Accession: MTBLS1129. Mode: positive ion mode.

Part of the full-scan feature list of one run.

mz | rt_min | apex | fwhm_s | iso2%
404.935 | 2.24 | 3.5e3 | 2 | -
664.246 | 2.24 | 7.3e3 | 2 | -
420.260 | 2.24 | 5.8e3 | 2 | -
611.270 | 2.24 | 5.6e3 | 2 | -
661.237 | 2.24 | 5.1e3 | 3 | -
255.010 | 2.24 | 3.4e3 | 7 | -
405.512 | 2.25 | 1.2e4 | 2 | -
272.933 | 2.25 | 7.9e3 | 24 | -
405.841 | 2.25 | 7.1e3 | 2 | -
607.762 | 2.25 | 6.4e3 | 2 | -
618.753 | 2.25 | 4.7e3 | 2 | -
703.734 | 2.25 | 3.1e3 | 2 | -
391.227 | 2.26 | 1.0e4 | 2 | -
501.257 | 2.26 | 2.9e3 | 4 | -
270.191 | 2.27 | 4.7e3 | 3 | -
575.276 | 2.27 | 3.3e3 | 2 | -
309.696 | 2.27 | 6.3e3 | 2 | -
373.723 | 2.27 | 3.7e3 | 2 | -
307.118 | 2.27 | 3.2e3 | 3 | -
236.995 | 2.28 | 4.5e3 | 8 | -
339.067 | 2.28 | 2.9e3 | 23 | -
185.023 | 2.28 | 7.4e3 | 50 | -
257.979 | 2.28 | 6.5e3 | 3 | -
112.978 | 2.29 | 1.5e4 | 260 | -
544.287 | 2.29 | 3.6e3 | 2 | -
220.023 | 2.29 | 3.2e3 | 3 | -
357.641 | 2.29 | 3.1e3 | 2 | -
277.103 | 2.29 | 3.0e3 | 3 | -
136.061 | 2.30 | 1.6e4 | 2 | -
239.149 | 2.30 | 9.2e3 | 3 | -
360.020 | 2.30 | 6.2e3 | 2 | -
320.076 | 2.30 | 5.0e3 | 3 | -
201.110 | 2.30 | 3.0e3 | 2 | -
544.063 | 2.30 | 3.0e3 | 2 | -
320.081 | 2.30 | 5.3e3 | 3 | -
353.219 | 2.30 | 3.5e3 | 5 | -
396.890 | 2.31 | 5.2e3 | 2 | -
569.319 | 2.31 | 6.9e3 | 2 | -
569.068 | 2.31 | 6.4e3 | 2 | -
375.184 | 2.31 | 6.3e3 | 2 | -
758.750 | 2.31 | 3.7e3 | 2 | -
402.890 | 2.31 | 3.0e3 | 3 | -
230.141 | 2.32 | 5.3e3 | 4 | -
551.807 | 2.32 | 3.5e3 | 2 | -
401.585 | 2.32 | 1.0e4 | 2 | -
346.218 | 2.32 | 7.5e3 | 2 | -
634.341 | 2.32 | 6.1e3 | 2 | -
551.558 | 2.32 | 4.8e3 | 2 | -
229.152 | 2.33 | 4.4e3 | 2 | -
601.373 | 2.33 | 3.9e3 | 2 | -
623.345 | 2.33 | 3.8e3 | 2 | -
612.360 | 2.33 | 3.4e3 | 2 | -
159.091 | 2.33 | 1.5e4 | 2 | -
148.112 | 2.33 | 1.5e4 | 2 | -
117.057 | 2.33 | 1.4e4 | 2 | -
351.613 | 2.33 | 9.1e3 | 3 | -
373.003 | 2.33 | 4.6e3 | 3 | -
160.075 | 2.33 | 3.7e3 | 2 | -
664.264 | 2.33 | 3.6e3 | 1 | -
686.785 | 2.33 | 3.1e3 | 1 | -
601.867 | 2.33 | 3.0e3 | 2 | -
341.011 | 2.33 | 2.9e3 | 2 | -
115.054 | 2.34 | 1.4e4 | 2 | -
132.080 | 2.34 | 1.3e4 | 2 | -
622.080 | 2.34 | 9.9e3 | 3 | -
130.065 | 2.34 | 8.7e3 | 1 | -
142.065 | 2.34 | 8.5e3 | 2 | -
188.318 | 2.34 | 7.6e3 | 1 | -
227.078 | 2.34 | 7.4e3 | 1 | -
306.041 | 2.34 | 5.6e3 | 2 | -
145.084 | 2.34 | 5.6e3 | 1 | -
622.829 | 2.34 | 4.9e3 | 2 | -
284.068 | 2.34 | 4.2e3 | 3 | -
643.273 | 2.34 | 4.2e3 | 2 | -
498.465 | 2.34 | 3.0e3 | 3 | -
622.328 | 2.34 | 1.3e4 | 2 | -
498.064 | 2.34 | 8.1e3 | 3 | -
498.264 | 2.34 | 5.6e3 | 3 | -
497.864 | 2.34 | 5.4e3 | 3 | -
505.654 | 2.34 | 3.7e3 | 2 | -
631.820 | 2.34 | 3.5e3 | 3 | -
622.573 | 2.35 | 8.2e3 | 3 | -
590.314 | 2.35 | 1.1e4 | 3 | -
590.057 | 2.35 | 6.5e3 | 3 | -
387.556 | 2.35 | 4.3e3 | 3 | -
567.285 | 2.35 | 4.0e3 | 3 | -
439.241 | 2.35 | 3.9e3 | 2 | -
590.813 | 2.35 | 3.6e3 | 2 | -
708.357 | 2.36 | 9.8e3 | 3 | -
566.893 | 2.36 | 8.5e3 | 3 | -
590.063 | 2.36 | 7.5e3 | 2 | -
708.107 | 2.36 | 7.1e3 | 2 | -
567.091 | 2.36 | 6.7e3 | 2 | -
566.688 | 2.36 | 5.5e3 | 2 | -
498.687 | 2.36 | 5.4e3 | 3 | -
472.450 | 2.36 | 4.5e3 | 3 | -
588.308 | 2.36 | 4.4e3 | 3 | -
574.479 | 2.36 | 4.2e3 | 2 | -
472.253 | 2.36 | 3.8e3 | 3 | -
717.848 | 2.36 | 3.3e3 | 2 | -
